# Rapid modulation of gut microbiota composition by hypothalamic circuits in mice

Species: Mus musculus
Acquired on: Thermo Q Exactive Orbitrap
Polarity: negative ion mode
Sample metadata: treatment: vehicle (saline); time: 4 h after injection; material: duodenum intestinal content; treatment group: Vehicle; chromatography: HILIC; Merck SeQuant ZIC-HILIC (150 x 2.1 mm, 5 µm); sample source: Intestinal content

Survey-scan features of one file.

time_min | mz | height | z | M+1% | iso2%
0.18 | 134.8960 | 8.6e5 | - | - | -
0.29 | 182.9828 | 3.8e5 | - | - | -
0.35 | 137.0004 | 5.7e4 | - | - | -
0.46 | 173.0475 | 3.4e4 | - | - | -
0.46 | 249.9224 | 3.1e4 | - | - | -
0.46 | 158.9921 | 2.9e4 | - | - | -
0.51 | 80.9753 | 8.7e5 | - | - | -
0.51 | 68.9959 | 7.8e5 | - | - | -
0.51 | 66.0098 | 3.7e5 | - | - | -
0.57 | 121.9454 | 6.7e5 | - | - | -
0.57 | 91.0286 | 9.0e4 | - | - | -
0.57 | 183.0573 | 4.2e4 | - | - | -
0.67 | 91.0145 | 5.0e4 | - | - | -
0.73 | 68.9958 | 8.0e5 | - | - | -
0.73 | 132.9931 | 6.5e5 | - | - | -
0.73 | 182.9981 | 2.9e5 | - | - | -
0.78 | 91.0105 | 7.0e4 | - | - | -
0.84 | 309.1740 | 5.9e5 | - | - | -
0.89 | 349.2395 | 9.1e4 | - | - | -
0.89 | 283.2641 | 8.6e4 | - | - | -
0.95 | 279.2329 | 4.4e5 | 1 | 21 | -
0.95 | 327.2539 | 3.4e5 | - | - | -
0.95 | 375.2756 | 3.3e5 | - | - | -
0.95 | 377.1978 | 2.7e5 | - | - | -
0.95 | 393.1923 | 2.6e5 | - | - | -
0.95 | 239.1657 | 2.5e5 | - | - | -
0.95 | 325.2386 | 1.9e5 | - | - | -
0.95 | 435.2766 | 1.9e5 | - | - | -
0.95 | 389.2694 | 1.9e5 | - | - | -
0.95 | 363.1819 | 1.6e5 | - | - | -
0.95 | 293.0494 | 1.5e5 | - | - | -
0.95 | 379.2134 | 1.2e5 | - | - | -
0.95 | 365.1976 | 1.1e5 | - | - | -
0.95 | 255.2330 | 9.1e4 | - | - | -
0.95 | 349.1660 | 6.1e4 | - | - | -
0.95 | 329.2702 | 5.9e4 | - | - | -
1.00 | 91.0083 | 3.2e5 | 1 | 12 | -
1.00 | 187.0985 | 1.9e5 | - | - | -
1.00 | 148.0450 | 1.7e5 | - | - | -
1.00 | 90.9807 | 1.6e5 | - | - | -
1.00 | 91.0272 | 1.4e5 | - | - | -
1.00 | 129.0207 | 1.4e5 | - | - | -
1.00 | 91.0093 | 1.3e5 | - | - | -
1.00 | 142.0521 | 1.3e5 | - | - | -
1.00 | 116.0367 | 1.2e5 | - | - | -
1.00 | 159.0674 | 1.1e5 | - | - | -
1.00 | 391.1776 | 9.2e4 | - | - | -
1.00 | 79.9550 | 3.4e4 | - | - | -
1.00 | 144.0314 | 3.3e4 | - | - | -
1.06 | 132.8691 | 7.1e5 | - | - | -
1.06 | 510.2528 | 6.2e5 | - | - | -
1.06 | 134.8663 | 4.3e5 | - | - | -
1.06 | 96.0100 | 3.4e5 | - | - | -
1.06 | 166.0156 | 2.3e5 | - | - | -
1.06 | 323.1285 | 2.2e5 | - | - | -
1.06 | 139.0049 | 1.8e5 | - | - | -
1.06 | 453.3057 | 8.1e4 | - | - | -
1.06 | 775.5506 | 5.6e4 | - | - | -
1.12 | 331.1223 | 6.6e5 | - | - | -
1.12 | 315.0964 | 4.0e5 | - | - | -
1.12 | 132.0501 | 2.5e5 | - | - | -
1.12 | 278.1056 | 1.3e5 | - | - | -
1.12 | 280.0607 | 1.3e5 | - | - | -
1.12 | 126.0210 | 1.0e5 | - | - | -
1.12 | 395.2083 | 9.9e4 | - | - | -
1.12 | 211.0983 | 7.9e4 | - | - | -
1.12 | 139.0161 | 3.1e4 | - | - | -
1.18 | 138.0209 | 6.1e5 | - | - | -
1.18 | 233.1550 | 5.1e5 | 1 | 15 | -
1.18 | 281.0990 | 4.5e5 | - | - | -
1.18 | 257.1760 | 3.7e5 | - | - | -
1.18 | 134.8960 | 3.7e5 | - | - | -
1.18 | 254.0801 | 1.6e5 | - | - | -
1.18 | 136.8929 | 1.0e5 | - | - | -
1.18 | 129.0319 | 1.0e5 | - | - | -
1.18 | 156.0063 | 8.2e4 | - | - | -
1.18 | 140.0114 | 6.9e4 | - | - | -
1.18 | 69.0094 | 6.1e4 | - | - | -
1.18 | 144.0467 | 4.6e4 | - | - | -
1.18 | 92.9755 | 3.8e4 | - | - | -
1.18 | 140.0003 | 3.5e4 | - | - | -
1.18 | 88.0046 | 3.4e4 | - | - | -
1.18 | 250.1452 | 2.5e4 | - | - | -
1.23 | 253.1810 | 7.2e5 | - | - | -
1.23 | 468.2603 | 6.3e5 | - | - | -
1.23 | 141.9249 | 6.0e5 | - | - | -
1.23 | 121.0057 | 3.0e5 | - | - | -
1.23 | 221.0122 | 1.9e5 | - | - | -
1.23 | 140.9874 | 1.8e5 | - | - | -
1.23 | 118.0173 | 1.4e5 | - | - | -
1.23 | 109.0420 | 1.1e5 | - | - | -
1.23 | 126.9063 | 8.0e4 | - | - | -
1.23 | 110.9771 | 6.7e4 | - | - | -
1.23 | 448.2183 | 6.6e4 | - | - | -
1.23 | 136.0528 | 6.2e4 | - | - | -
1.23 | 133.9930 | 5.5e4 | - | - | -
1.23 | 107.9951 | 5.3e4 | - | - | -
1.23 | 152.9971 | 3.7e4 | - | - | -
1.23 | 122.0261 | 3.2e4 | - | - | -
1.29 | 437.2908 | 6.9e5 | - | - | -
1.29 | 201.1139 | 6.4e5 | - | - | -
1.29 | 218.9656 | 6.0e5 | - | - | -
1.29 | 101.0254 | 5.8e5 | - | - | -
1.29 | 391.2855 | 2.0e5 | - | - | -
1.29 | 471.3109 | 1.3e5 | - | - | -
1.29 | 449.2542 | 1.2e5 | - | - | -
1.29 | 126.9303 | 9.9e4 | - | - | -
1.29 | 63.9925 | 9.8e4 | - | - | -
1.29 | 517.2825 | 9.2e4 | - | - | -
1.34 | 287.0358 | 8.2e5 | - | - | -
1.34 | 127.0415 | 6.3e5 | - | - | -
1.34 | 182.9795 | 3.8e5 | - | - | -
1.34 | 159.0674 | 3.7e5 | - | - | -
1.34 | 501.3215 | 3.6e5 | 1 | 37 | -
1.34 | 61.9864 | 3.4e5 | - | - | -
1.34 | 182.9983 | 3.4e5 | - | - | -
1.34 | 235.0649 | 3.2e5 | - | - | -
1.34 | 113.0258 | 2.9e5 | - | - | -
1.34 | 134.0008 | 2.9e5 | - | - | -
1.34 | 387.2391 | 2.5e5 | - | - | -
1.34 | 239.1292 | 2.1e5 | - | - | -
1.34 | 143.0361 | 2.1e5 | - | - | -
1.34 | 185.1191 | 2.0e5 | - | - | -
1.34 | 199.0986 | 1.8e5 | - | - | -
1.34 | 495.3322 | 1.7e5 | - | - | -
1.34 | 145.0882 | 1.4e5 | - | - | -
1.34 | 229.0041 | 1.3e5 | - | - | -
1.34 | 164.0727 | 7.3e4 | - | - | -
1.34 | 194.0828 | 5.3e4 | - | - | -
1.34 | 169.0881 | 4.8e4 | - | - | -
1.34 | 100.0049 | 4.6e4 | - | - | -
1.40 | 375.2755 | 7.3e5 | - | - | -
1.40 | 144.9246 | 6.6e5 | - | - | -
1.40 | 389.2548 | 3.7e5 | - | - | -
1.40 | 283.1550 | 3.7e5 | - | - | -
1.40 | 71.0139 | 2.7e5 | - | - | -
1.40 | 100.9347 | 2.6e5 | - | - | -
1.40 | 94.0054 | 2.3e5 | - | - | -
1.40 | 136.8644 | 1.9e5 | - | - | -
1.40 | 163.0413 | 1.2e5 | - | - | -
1.40 | 165.0314 | 1.1e5 | - | - | -
1.40 | 162.8403 | 1.0e5 | - | - | -
1.40 | 73.9708 | 2.9e4 | - | - | -
1.45 | 195.0341 | 5.6e5 | - | - | -
1.45 | 144.0677 | 2.5e5 | - | - | -
1.45 | 142.0521 | 1.7e5 | - | - | -
1.45 | 192.0677 | 1.4e5 | - | - | -
1.45 | 191.0105 | 1.4e5 | - | - | -
1.51 | 178.0518 | 7.7e5 | - | - | -
1.51 | 277.1225 | 6.9e5 | - | - | -
1.51 | 230.9976 | 6.1e5 | - | - | -
1.51 | 118.9053 | 3.3e5 | - | - | -
1.51 | 91.9903 | 3.0e5 | - | - | -
1.51 | 116.9085 | 2.9e5 | - | - | -
1.51 | 311.1683 | 2.8e5 | - | - | -
1.51 | 171.0786 | 1.9e5 | - | - | -
1.51 | 79.9561 | 1.8e5 | - | - | -
1.51 | 183.0050 | 1.6e5 | - | - | -
1.51 | 84.9912 | 1.1e5 | - | - | -
1.56 | 188.9505 | 6.0e5 | - | - | -
1.56 | 89.0311 | 4.7e5 | - | - | -
1.56 | 87.0095 | 3.0e5 | - | - | -
1.56 | 516.2791 | 2.2e5 | - | - | -
1.56 | 89.0139 | 1.8e5 | - | - | -
1.56 | 293.0811 | 1.8e5 | - | - | -
1.56 | 391.2701 | 1.3e5 | - | - | -
1.56 | 162.8950 | 9.5e4 | - | - | -
1.61 | 363.0181 | 4.5e5 | - | - | -
1.61 | 353.0338 | 2.3e5 | - | - | -
1.61 | 164.0476 | 6.0e4 | - | - | -
1.67 | 210.9837 | 8.9e5 | - | - | -
1.67 | 260.0233 | 6.3e5 | - | - | -
1.67 | 128.9843 | 4.9e5 | - | - | -
1.67 | 469.2805 | 3.9e5 | - | - | -
1.67 | 339.0347 | 3.5e5 | - | - | -
1.67 | 261.0071 | 3.5e5 | - | - | -
1.67 | 423.2755 | 1.6e5 | - | - | -
1.67 | 346.1332 | 1.3e5 | - | - | -
1.72 | 152.9971 | 8.3e5 | - | - | -
1.72 | 133.0519 | 4.0e5 | - | - | -
1.72 | 137.0370 | 3.2e5 | - | - | -
1.72 | 300.0574 | 2.0e5 | - | - | -
1.72 | 427.1984 | 1.5e5 | - | - | -
1.72 | 388.1801 | 1.4e5 | - | - | -
1.72 | 136.8929 | 5.7e4 | - | - | -
1.78 | 464.3019 | 9.0e5 | - | - | -
1.78 | 188.0936 | 8.8e5 | - | - | -
1.78 | 71.0139 | 6.7e5 | - | - | -
1.78 | 84.0096 | 2.4e5 | - | - | -
1.78 | 492.2783 | 2.0e5 | - | - | -
1.78 | 191.0206 | 1.4e5 | - | - | -
1.78 | 75.0088 | 1.2e5 | - | - | -
1.83 | 275.0351 | 6.9e5 | - | - | -
1.83 | 73.0291 | 2.5e5 | - | - | -
1.83 | 538.3196 | 2.3e5 | - | - | -
1.83 | 159.0311 | 1.6e5 | - | - | -
1.88 | 274.0389 | 6.8e5 | - | - | -
1.88 | 346.1695 | 6.6e5 | - | - | -
1.88 | 629.3345 | 5.7e5 | - | - | -
1.88 | 480.2789 | 4.6e5 | - | - | -
1.88 | 259.0225 | 3.9e5 | - | - | -
1.88 | 527.2679 | 3.3e5 | - | - | -
1.88 | 529.2834 | 2.8e5 | - | - | -
1.88 | 545.2781 | 2.8e5 | - | - | -
1.88 | 416.2115 | 1.7e5 | - | - | -
1.88 | 374.1649 | 1.7e5 | - | - | -
1.88 | 417.2135 | 1.5e5 | - | - | -
1.88 | 160.8432 | 1.4e5 | - | - | -
1.88 | 213.0413 | 1.2e5 | - | - | -
1.88 | 418.2269 | 1.2e5 | - | - | -
1.88 | 116.9298 | 1.0e5 | - | - | -
1.88 | 162.8403 | 9.5e4 | - | - | -
1.88 | 425.1815 | 7.9e4 | - | - | -
1.88 | 151.9999 | 5.7e4 | - | - | -
1.94 | 251.0594 | 7.0e5 | - | - | -
1.94 | 360.1489 | 5.0e5 | - | - | -
1.94 | 499.2732 | 3.8e5 | - | - | -
1.94 | 180.8798 | 3.6e5 | - | - | -
1.94 | 362.1643 | 1.9e5 | - | - | -
1.94 | 261.0194 | 1.9e5 | - | - | -
1.94 | 476.2477 | 1.5e5 | - | - | -
1.94 | 265.1476 | 1.5e5 | - | - | -
1.94 | 90.9817 | 1.0e5 | - | - | -
1.94 | 118.0183 | 1.0e5 | - | - | -
1.99 | 367.0868 | 7.3e5 | - | - | -
1.99 | 231.9923 | 5.6e5 | - | - | -
1.99 | 390.1595 | 4.1e5 | - | - | -
1.99 | 401.2185 | 3.7e5 | 1 | 31 | -
1.99 | 90.9934 | 5.3e4 | - | - | -
2.05 | 124.9893 | 8.9e5 | - | - | -
2.05 | 68.9958 | 8.4e5 | - | - | -
2.05 | 291.0355 | 6.1e5 | - | - | -
2.05 | 60.2541 | 4.0e5 | - | - | -
2.05 | 157.0153 | 3.8e5 | - | - | -
2.05 | 151.0445 | 2.9e5 | - | - | -
2.05 | 469.2807 | 2.3e5 | - | - | -
2.05 | 300.9524 | 1.9e5 | - | - | -
2.05 | 366.9400 | 1.5e5 | - | - | -
2.05 | 368.9369 | 1.3e5 | - | - | -
2.05 | 399.2754 | 1.1e5 | - | - | -
2.05 | 290.1066 | 1.1e5 | - | - | -
2.05 | 525.2522 | 9.8e4 | - | - | -
2.05 | 383.1712 | 9.1e4 | - | - | -
2.10 | 127.0050 | 3.8e5 | - | - | -
2.10 | 478.3170 | 3.7e5 | - | - | -
2.10 | 182.9815 | 2.6e5 | - | - | -
2.10 | 143.0361 | 1.7e5 | - | - | -
2.10 | 101.0254 | 1.6e5 | - | - | -
2.10 | 378.1596 | 1.1e5 | - | - | -
2.10 | 259.0047 | 7.0e4 | - | - | -
2.10 | 780.1016 | 6.5e4 | - | - | -
2.15 | 442.2306 | 5.3e5 | 1 | 22 | -
2.15 | 632.3544 | 1.7e5 | - | - | -
2.15 | 174.0782 | 1.3e5 | - | - | -
2.15 | 223.0467 | 7.1e4 | - | - | -
2.21 | 272.1250 | 5.8e5 | - | - | -
2.21 | 308.1019 | 3.7e5 | - | - | -
2.21 | 510.2891 | 2.3e5 | - | - | -
2.21 | 841.5058 | 2.2e5 | - | - | -
2.21 | 277.0864 | 1.5e5 | - | - | -
2.21 | 148.0450 | 1.3e5 | - | - | -
2.21 | 138.0321 | 9.4e4 | - | - | -
2.21 | 397.2458 | 8.9e4 | - | - | -
2.21 | 431.1929 | 7.9e4 | - | - | -
2.21 | 427.2568 | 6.6e4 | - | - | -
2.21 | 313.2385 | 3.3e4 | - | - | -
2.26 | 778.5714 | 9.2e5 | 1 | 49 | -
2.26 | 376.1438 | 7.5e5 | 1 | 20 | -
2.26 | 181.0516 | 4.8e5 | - | - | -
2.26 | 330.1673 | 3.8e5 | - | - | -
2.26 | 165.0418 | 3.6e5 | - | - | -
2.26 | 335.1210 | 3.2e5 | - | - | -
2.26 | 349.0025 | 3.1e5 | - | - | -
2.26 | 393.1630 | 2.6e5 | - | - | -
2.26 | 491.2286 | 2.2e5 | - | - | -
2.26 | 659.3446 | 1.8e5 | - | - | -
2.26 | 442.1906 | 1.8e5 | - | - | -
2.26 | 645.3291 | 1.7e5 | - | - | -
2.26 | 843.5195 | 1.2e5 | - | - | -
2.26 | 209.0672 | 1.2e5 | - | - | -
2.26 | 515.3051 | 8.4e4 | - | - | -
2.26 | 375.2756 | 3.9e4 | - | - | -
2.32 | 319.1399 | 4.7e5 | - | - | -
2.32 | 229.1196 | 4.2e5 | - | - | -
2.32 | 366.1440 | 3.8e5 | - | - | -
2.32 | 188.0030 | 3.3e5 | - | - | -
2.32 | 202.0728 | 3.3e5 | - | - | -
2.32 | 383.2299 | 2.8e5 | - | - | -
2.32 | 173.0469 | 7.4e4 | - | - | -
2.37 | 146.0470 | 9.2e5 | - | - | -
2.37 | 295.0493 | 6.5e5 | - | - | -
2.37 | 289.0198 | 5.2e5 | - | - | -
2.37 | 87.0093 | 4.9e5 | - | - | -
2.37 | 115.0083 | 4.7e5 | - | - | -
2.37 | 134.8663 | 4.0e5 | - | - | -
2.37 | 388.1800 | 4.0e5 | - | - | -
2.37 | 374.1279 | 3.6e5 | - | - | -
2.37 | 347.1350 | 3.5e5 | - | - | -
2.37 | 114.9995 | 3.0e5 | - | - | -
2.37 | 443.2512 | 2.9e5 | - | - | -
2.37 | 321.0463 | 2.6e5 | - | - | -
2.37 | 275.0351 | 2.5e5 | - | - | -
2.37 | 152.9785 | 2.5e5 | - | - | -
2.37 | 245.1142 | 2.1e5 | - | - | -
2.37 | 262.0569 | 2.0e5 | - | - | -
2.37 | 390.1960 | 1.5e5 | - | - | -
2.37 | 114.9981 | 1.3e5 | - | - | -
2.37 | 356.1541 | 9.7e4 | - | - | -
2.37 | 162.8951 | 8.1e4 | - | - | -
2.37 | 137.0256 | 5.9e4 | - | - | -
2.37 | 138.9719 | 5.5e4 | - | - | -
2.37 | 121.0307 | 5.2e4 | - | - | -
2.43 | 150.9814 | 8.5e5 | - | - | -
2.43 | 793.5051 | 8.3e5 | 1 | 55 | -
2.43 | 132.8691 | 6.2e5 | - | - | -
2.43 | 431.2293 | 6.1e5 | 1 | 23 | -
2.43 | 298.9995 | 5.5e5 | - | - | -
2.43 | 795.5194 | 4.9e5 | 1 | 39 | 18
2.43 | 631.3503 | 4.6e5 | - | - | -
2.43 | 178.0003 | 4.3e5 | - | - | -
2.43 | 242.9469 | 4.2e5 | - | - | -
2.43 | 503.2127 | 4.2e5 | 1 | 35 | -
2.43 | 357.1781 | 3.9e5 | - | - | -
2.43 | 538.3197 | 3.7e5 | 1 | 30 | -
2.43 | 334.1331 | 3.7e5 | - | - | -
2.43 | 214.9296 | 3.3e5 | - | - | -
2.43 | 540.3359 | 3.2e5 | 1 | 42 | -
2.43 | 182.9814 | 3.2e5 | - | - | -
2.43 | 495.2235 | 3.0e5 | - | - | -
2.43 | 223.0576 | 2.7e5 | - | - | -
2.43 | 244.9438 | 2.6e5 | - | - | -
2.43 | 261.0546 | 2.0e5 | - | - | -
2.43 | 450.1979 | 1.9e5 | - | - | -
2.43 | 423.1796 | 1.9e5 | - | - | -
2.43 | 376.1802 | 1.8e5 | - | - | -
2.43 | 136.8643 | 1.8e5 | - | - | -
2.43 | 815.4886 | 1.6e5 | - | - | -
2.43 | 228.9826 | 1.6e5 | - | - | -
2.43 | 307.0307 | 1.5e5 | - | - | -
2.43 | 417.2133 | 1.4e5 | - | - | -
2.43 | 118.9053 | 1.0e5 | - | - | -
2.43 | 94.0054 | 8.9e4 | - | - | -
2.43 | 125.0005 | 8.1e4 | - | - | -
2.43 | 164.0473 | 5.1e4 | - | - | -
2.43 | 115.9220 | 4.5e4 | - | - | -
2.48 | 203.0205 | 3.7e5 | - | - | -
2.48 | 413.2184 | 2.1e5 | - | - | -
2.48 | 420.1738 | 1.9e5 | - | - | -
2.48 | 127.0414 | 5.3e4 | - | - | -
2.54 | 273.0379 | 6.7e5 | - | - | -
2.54 | 381.1361 | 6.0e5 | - | - | -
2.54 | 169.0516 | 5.4e5 | 1 | 9 | -
2.54 | 262.0024 | 3.1e5 | - | - | -
2.54 | 254.0153 | 3.1e5 | - | - | -
2.54 | 840.4475 | 1.9e5 | - | - | -
2.54 | 271.0045 | 1.5e5 | - | - | -
2.54 | 348.1490 | 1.1e5 | - | - | -
2.54 | 286.0415 | 1.0e5 | - | - | -
2.54 | 403.1977 | 9.5e4 | - | - | -
2.54 | 200.0209 | 6.7e4 | - | - | -
2.54 | 73.9708 | 5.6e4 | - | - | -
2.60 | 128.0189 | 7.7e5 | - | - | -
2.60 | 145.0518 | 7.7e5 | - | - | -
2.60 | 319.0971 | 7.5e5 | - | - | -
2.60 | 554.3164 | 7.4e5 | - | - | -
2.60 | 401.2045 | 6.9e5 | - | - | -
2.60 | 133.0519 | 4.9e5 | - | - | -
2.60 | 130.9312 | 4.4e5 | - | - | -
2.60 | 103.0048 | 3.2e5 | - | - | -
2.60 | 492.2425 | 3.2e5 | 1 | 25 | -
2.60 | 529.2833 | 2.7e5 | 1 | 34 | -
2.60 | 259.0223 | 2.5e5 | - | - | -
2.60 | 202.0728 | 2.5e5 | - | - | -
2.60 | 427.1976 | 2.4e5 | - | - | -
2.60 | 723.4979 | 2.1e5 | - | - | -
2.60 | 105.0205 | 1.9e5 | - | - | -
2.60 | 545.2781 | 1.9e5 | - | - | -
2.60 | 221.0307 | 1.8e5 | - | - | -
2.60 | 82.9465 | 1.8e5 | - | - | -
2.60 | 251.0597 | 1.7e5 | - | - | -
2.60 | 751.5306 | 1.7e5 | - | - | -
2.60 | 91.9906 | 1.6e5 | - | - | -
2.60 | 205.0723 | 1.5e5 | - | - | -
2.60 | 767.4904 | 1.5e5 | - | - | -
2.60 | 311.1689 | 1.4e5 | - | - | -
2.60 | 325.1846 | 1.4e5 | - | - | -
2.60 | 183.0052 | 1.3e5 | - | - | -
2.60 | 72.9933 | 1.3e5 | - | - | -
2.60 | 172.0085 | 1.3e5 | - | - | -
2.60 | 84.9436 | 1.1e5 | - | - | -
2.60 | 79.9565 | 1.1e5 | - | - | -
2.60 | 261.0193 | 1.1e5 | - | - | -
2.60 | 112.9908 | 1.0e5 | - | - | -
2.60 | 508.2369 | 1.0e5 | - | - | -
2.60 | 114.0209 | 9.6e4 | - | - | -
2.60 | 163.0419 | 9.3e4 | - | - | -
2.60 | 531.2989 | 7.6e4 | - | - | -
2.60 | 174.0240 | 7.3e4 | - | - | -
2.60 | 186.0419 | 7.1e4 | - | - | -
2.60 | 579.3907 | 6.9e4 | - | - | -
